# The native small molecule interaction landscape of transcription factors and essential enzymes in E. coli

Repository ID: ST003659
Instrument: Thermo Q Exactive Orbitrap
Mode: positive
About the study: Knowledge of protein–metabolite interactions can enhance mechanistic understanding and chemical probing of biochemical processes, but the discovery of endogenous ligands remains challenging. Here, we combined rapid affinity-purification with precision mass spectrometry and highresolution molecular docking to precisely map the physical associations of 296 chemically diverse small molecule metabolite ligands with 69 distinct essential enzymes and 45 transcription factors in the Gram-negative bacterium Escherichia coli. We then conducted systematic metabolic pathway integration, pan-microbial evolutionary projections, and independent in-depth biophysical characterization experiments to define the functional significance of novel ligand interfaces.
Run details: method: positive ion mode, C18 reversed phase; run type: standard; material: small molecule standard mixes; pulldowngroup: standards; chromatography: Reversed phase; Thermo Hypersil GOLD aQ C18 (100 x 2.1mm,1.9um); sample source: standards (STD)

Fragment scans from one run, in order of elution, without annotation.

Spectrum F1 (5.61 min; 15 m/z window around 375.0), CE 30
363.3064 0.26 / 195.1223 0.33 / 109.1013 0.39 / 95.0859 0.42 / 93.0370 1.00 / 91.0578 0.52 / 89.0601 0.37 / 81.0703 0.31 / 75.0267 0.32 / 57.0707 0.29

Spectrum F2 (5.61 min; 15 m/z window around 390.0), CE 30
385.2888 0.11 / 197.2008 0.10 / 167.0337 0.19 / 149.0232 1.00 / 109.1015 0.11 / 95.0860 0.11 / 93.0370 0.11 / 71.0862 0.16 / 69.0705 0.31 / 57.0706 0.17

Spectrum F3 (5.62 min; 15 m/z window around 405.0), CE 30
291.1480 0.50 / 239.1480 0.53 / 191.1179 1.00 / 149.0230 0.92 / 109.1012 0.52 / 95.0860 0.50 / 93.0369 0.58 / 89.0603 0.68 / 69.0706 0.64 / 57.0707 0.54

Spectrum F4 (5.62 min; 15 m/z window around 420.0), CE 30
301.1402 0.46 / 239.1485 1.00 / 149.0231 0.68 / 133.0858 0.49 / 119.0856 0.55 / 93.0369 0.28 / 89.0601 0.96 / 85.1016 0.44 / 71.0861 0.70 / 57.0706 0.39

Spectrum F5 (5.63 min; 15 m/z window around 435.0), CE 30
430.2632 0.31 / 429.3183 0.67 / 429.2602 1.00 / 428.2471 0.28 / 235.0988 0.27 / 207.0911 0.33 / 149.0230 0.22 / 127.1119 0.26 / 93.0371 0.22 / 57.0707 0.23

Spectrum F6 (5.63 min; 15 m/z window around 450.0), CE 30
445.1607 0.75 / 429.1376 0.30 / 428.1344 1.00 / 149.0232 0.60 / 109.1015 0.27 / 95.0858 0.30 / 93.0371 0.38 / 91.0579 0.40 / 89.0603 0.35 / 57.0706 0.34

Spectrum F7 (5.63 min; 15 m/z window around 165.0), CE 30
163.0388 0.88 / 150.9686 0.43 / 149.0232 0.74 / 132.9585 0.77 / 123.0804 0.43 / 122.9739 0.91 / 109.0650 0.51 / 104.9636 1.00 / 90.9481 0.82 / 72.9377 0.50

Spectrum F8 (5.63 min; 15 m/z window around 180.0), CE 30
163.9769 0.69 / 159.0129 0.70 / 152.9664 0.70 / 150.9510 0.98 / 149.0231 0.85 / 132.9587 1.00 / 123.0805 0.75 / 105.0337 0.66 / 95.0859 0.75 / 51.9407 0.68

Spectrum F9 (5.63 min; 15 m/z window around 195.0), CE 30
194.1172 0.86 / 139.1116 0.47 / 135.0436 0.61 / 95.0859 0.63 / 95.0495 0.55 / 89.0601 0.67 / 81.0704 0.64 / 74.0970 1.00 / 69.0705 0.91 / 57.0706 0.65

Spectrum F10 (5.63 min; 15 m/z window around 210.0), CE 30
209.1529 0.46 / 202.9633 0.71 / 158.0269 0.51 / 149.0231 1.00 / 141.0002 0.96 / 95.0858 0.62 / 95.0494 0.55 / 81.0703 0.51 / 67.0549 0.40 / 57.0706 0.61

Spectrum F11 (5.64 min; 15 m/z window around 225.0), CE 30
225.0425 1.00 / 224.1277 0.53 / 165.0545 0.23 / 141.0004 0.19 / 95.0859 0.18 / 95.0494 0.26 / 93.0702 0.36 / 90.9770 0.38 / 79.0547 0.15 / 57.0706 0.16

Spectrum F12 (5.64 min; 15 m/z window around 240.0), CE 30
237.0791 0.40 / 235.1686 0.24 / 226.8934 0.71 / 123.1167 0.26 / 95.0859 0.26 / 81.0704 0.30 / 76.0398 1.00 / 69.0705 0.22 / 58.0659 0.68 / 57.0706 0.47
